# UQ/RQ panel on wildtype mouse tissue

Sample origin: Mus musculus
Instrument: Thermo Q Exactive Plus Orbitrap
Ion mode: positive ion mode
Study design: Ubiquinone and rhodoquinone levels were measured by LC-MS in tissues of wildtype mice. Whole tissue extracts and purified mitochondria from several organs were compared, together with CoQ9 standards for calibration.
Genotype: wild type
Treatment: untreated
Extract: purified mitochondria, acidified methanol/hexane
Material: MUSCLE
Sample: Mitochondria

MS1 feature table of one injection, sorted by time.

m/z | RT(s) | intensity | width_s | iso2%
758.569 | 60 | 2.1e4 | 2 | -
816.703 | 61 | 1.6e4 | 3 | -
811.601 | 61 | 1.2e4 | 30 | -
718.565 | 62 | 1.4e4 | 1 | -
902.756 | 62 | 1.3e4 | 27 | -
722.502 | 62 | 2.3e4 | 11 | -
678.480 | 63 | 2.6e4 | 9 | -
904.591 | 63 | 1.6e4 | 9 | -
744.571 | 63 | 1.2e4 | 2 | -
795.563 | 63 | 1.5e4 | 11 | -
838.540 | 64 | 1.3e4 | 3 | -
635.460 | 65 | 1.2e4 | 6 | -
628.525 | 65 | 1.2e4 | 2 | -
746.578 | 66 | 2.5e4 | 30 | -
789.629 | 67 | 2.2e4 | 21 | -
795.558 | 67 | 1.3e4 | 2 | -
628.515 | 67 | 1.2e4 | 1 | -
787.617 | 67 | 1.8e4 | 1 | -
652.531 | 68 | 1.3e4 | 2 | -
702.538 | 68 | 4.4e4 | 3 | 19
767.563 | 68 | 1.3e4 | 1 | -
816.711 | 69 | 1.7e4 | 8 | -
838.556 | 69 | 1.4e4 | 9 | -
718.562 | 69 | 1.5e4 | 7 | -
904.588 | 70 | 1.6e4 | 2 | -
628.518 | 70 | 1.4e4 | 1 | -
838.540 | 71 | 1.2e4 | 2 | -
660.503 | 71 | 1.2e4 | 3 | -
749.527 | 71 | 1.7e4 | 9 | -
787.615 | 71 | 1.8e4 | 1 | -
718.566 | 72 | 1.6e4 | 1 | -
816.707 | 73 | 1.7e4 | 5 | -
722.503 | 74 | 1.5e4 | 8 | -
718.554 | 74 | 1.7e4 | 6 | -
789.635 | 74 | 1.8e4 | 1 | -
795.564 | 75 | 1.6e4 | 9 | -
787.594 | 76 | 2.0e4 | 16 | -
846.616 | 76 | 1.6e4 | 16 | -
814.542 | 76 | 4.0e4 | 85 | -
838.543 | 76 | 1.5e4 | 5 | -
730.569 | 76 | 1.4e4 | 6 | -
628.532 | 76 | 1.4e4 | 5 | -
832.594 | 76 | 1.4e4 | 7 | -
816.711 | 76 | 1.6e4 | 4 | -
652.538 | 77 | 1.3e4 | 46 | -
789.631 | 78 | 2.2e4 | 7 | -
716.552 | 78 | 2.0e4 | 4 | -
769.570 | 79 | 1.4e4 | 2 | -
759.580 | 79 | 1.4e4 | 33 | -
838.556 | 79 | 1.3e4 | 2 | -
767.565 | 79 | 1.5e4 | 1 | -
816.701 | 79 | 1.8e4 | 4 | -
795.564 | 80 | 1.8e4 | 25 | -
901.747 | 80 | 1.7e4 | 56 | -
722.500 | 80 | 1.4e4 | 3 | -
730.572 | 81 | 1.4e4 | 7 | -
720.559 | 81 | 1.3e4 | 2 | -
672.527 | 81 | 3.9e4 | 4 | -
769.561 | 81 | 1.3e4 | 1 | -
858.699 | 82 | 1.2e4 | 24 | -
718.553 | 82 | 2.0e4 | 8 | -
749.530 | 82 | 1.6e4 | 16 | -
838.549 | 82 | 1.3e4 | 5 | -
816.698 | 83 | 1.8e4 | 2 | -
815.545 | 83 | 2.1e4 | 61 | -
816.708 | 85 | 1.6e4 | 6 | -
621.440 | 86 | 1.3e4 | 12 | -
767.557 | 87 | 1.8e4 | 36 | -
816.711 | 87 | 1.3e4 | 1 | -
718.551 | 87 | 2.2e4 | 9 | -
651.535 | 88 | 2.4e4 | 56 | -
840.569 | 88 | 1.8e4 | 21 | -
816.700 | 88 | 1.8e4 | 1 | -
720.564 | 88 | 1.8e4 | 21 | -
904.591 | 88 | 1.7e4 | 39 | -
787.611 | 89 | 1.7e4 | 1 | -
718.547 | 90 | 2.0e4 | 2 | -
811.601 | 90 | 1.3e4 | 3 | -
752.539 | 91 | 1.4e4 | 4 | -
752.545 | 92 | 1.3e4 | 1 | -
628.516 | 92 | 1.5e4 | 2 | -
804.560 | 92 | 1.4e4 | 48 | -
954.788 | 93 | 1.4e4 | 38 | -
811.601 | 93 | 1.2e4 | 5 | -
810.588 | 93 | 1.9e4 | 1 | -
847.629 | 93 | 1.2e4 | 3 | -
929.776 | 93 | 1.9e4 | 93 | -
718.546 | 95 | 1.9e4 | 2 | -
846.617 | 95 | 1.7e4 | 15 | -
722.503 | 95 | 1.6e4 | 13 | -
816.702 | 95 | 1.6e4 | 5 | -
746.578 | 95 | 1.7e4 | 8 | -
628.515 | 96 | 1.3e4 | 2 | -
846.611 | 96 | 1.4e4 | 3 | -
749.529 | 97 | 1.6e4 | 10 | -
838.555 | 97 | 1.4e4 | 4 | -
816.712 | 98 | 1.5e4 | 3 | -
628.523 | 99 | 1.3e4 | 2 | -
819.592 | 99 | 1.2e4 | 9 | -
816.701 | 99 | 1.6e4 | 4 | -
